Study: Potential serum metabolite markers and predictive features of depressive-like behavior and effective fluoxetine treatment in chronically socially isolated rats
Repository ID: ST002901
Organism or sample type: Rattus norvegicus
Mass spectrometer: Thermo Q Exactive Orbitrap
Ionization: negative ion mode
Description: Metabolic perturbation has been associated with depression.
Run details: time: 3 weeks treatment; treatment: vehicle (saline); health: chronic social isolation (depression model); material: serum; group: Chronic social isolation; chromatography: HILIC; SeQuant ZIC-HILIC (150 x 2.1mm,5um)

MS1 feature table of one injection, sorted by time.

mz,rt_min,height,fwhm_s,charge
86.0002,30.05,2.3e5,48,-
92.9287,30.05,1.4e5,69,-
75.0090,30.05,1.1e5,53,-
103.0411,30.05,9.3e4,28,-
134.8959,30.05,8.7e4,55,-
83.0255,30.05,8.6e4,45,-
138.0320,30.05,2.9e4,52,-
137.0257,30.05,2.1e4,21,-
150.8876,30.05,9.9e3,206,-
90.0283,30.11,4.0e5,18,-
89.0029,30.16,2.1e4,49,-
89.0223,30.22,8.3e4,32,-
83.0255,30.34,8.0e4,14,-
145.0518,30.34,3.7e4,83,-
88.9888,30.34,8.4e3,127,-
103.0411,30.40,8.0e4,88,-
94.9258,30.57,1.0e5,199,-
89.0156,30.57,1.4e4,42,-
92.9288,30.63,1.5e5,28,-
129.0570,30.63,9.5e4,84,-
89.0481,30.63,1.8e4,11,-
86.0002,30.69,2.5e5,39,-
83.0255,30.75,9.3e4,42,-
66.0097,30.75,8.1e4,74,-
92.9287,30.81,1.5e5,42,-
121.9453,30.81,7.7e4,155,-
137.0257,30.81,2.2e4,42,-
125.9301,30.81,2.1e4,182,-
116.9299,30.87,1.3e5,84,-
89.0478,30.87,1.9e4,39,-
115.9220,30.93,9.8e4,91,-
75.0090,30.93,8.8e4,18,-
91.0043,31.16,3.1e5,18,-
116.9086,31.16,1.3e5,35,-
83.0255,31.16,8.5e4,18,-
89.0212,31.16,2.6e4,35,-
66.0097,31.22,8.5e4,28,-
89.0224,31.22,7.5e4,67,-
90.0284,31.28,3.3e5,57,-
89.0223,31.28,8.1e4,74,-
61.9902,31.34,7.9e3,49,-
144.9245,31.45,5.1e4,154,-
135.9721,31.45,4.2e4,245,-
89.0156,31.45,1.1e4,63,-
134.8959,31.51,1.6e5,152,-
92.0351,31.51,1.5e5,42,-
120.9025,31.51,4.9e4,151,-
138.0320,31.51,3.3e4,113,-
89.0471,31.51,1.9e4,64,-
89.0335,31.51,1.4e4,18,-
86.0001,31.57,2.7e5,32,-
121.9453,31.57,7.5e4,88,-
96.0099,31.57,6.2e4,67,-
137.0257,31.57,1.8e4,49,-
89.0344,31.63,1.5e4,39,-
89.0028,31.69,2.0e4,53,-
90.0284,31.87,3.0e5,46,-
116.9084,31.87,1.6e5,50,-
129.0570,31.87,7.6e4,21,-
116.9085,32.10,1.6e5,18,-
91.0043,32.16,3.2e5,42,-
92.0351,32.16,1.5e5,42,-
83.0255,32.16,9.2e4,46,-
75.0090,32.16,8.3e4,60,-
103.0411,32.16,6.6e4,32,-
96.0099,32.16,6.0e4,46,1
86.0001,32.22,2.6e5,18,-
129.0570,32.22,7.0e4,35,-
120.9025,32.22,5.1e4,53,-
125.9300,32.22,1.9e4,14,-
137.0257,32.28,1.8e4,28,-
126.9373,32.34,1.3e5,18,-
89.0479,32.34,1.6e4,60,-
94.9258,32.40,6.7e4,18,-
91.0043,32.46,2.6e5,11,-
86.0001,32.51,2.2e5,21,-
87.0094,32.57,2.6e5,14,-
125.9300,32.57,2.1e4,21,1
103.0411,32.69,5.7e4,28,-
94.9258,32.75,6.1e4,14,-
129.0570,32.87,7.1e4,18,-
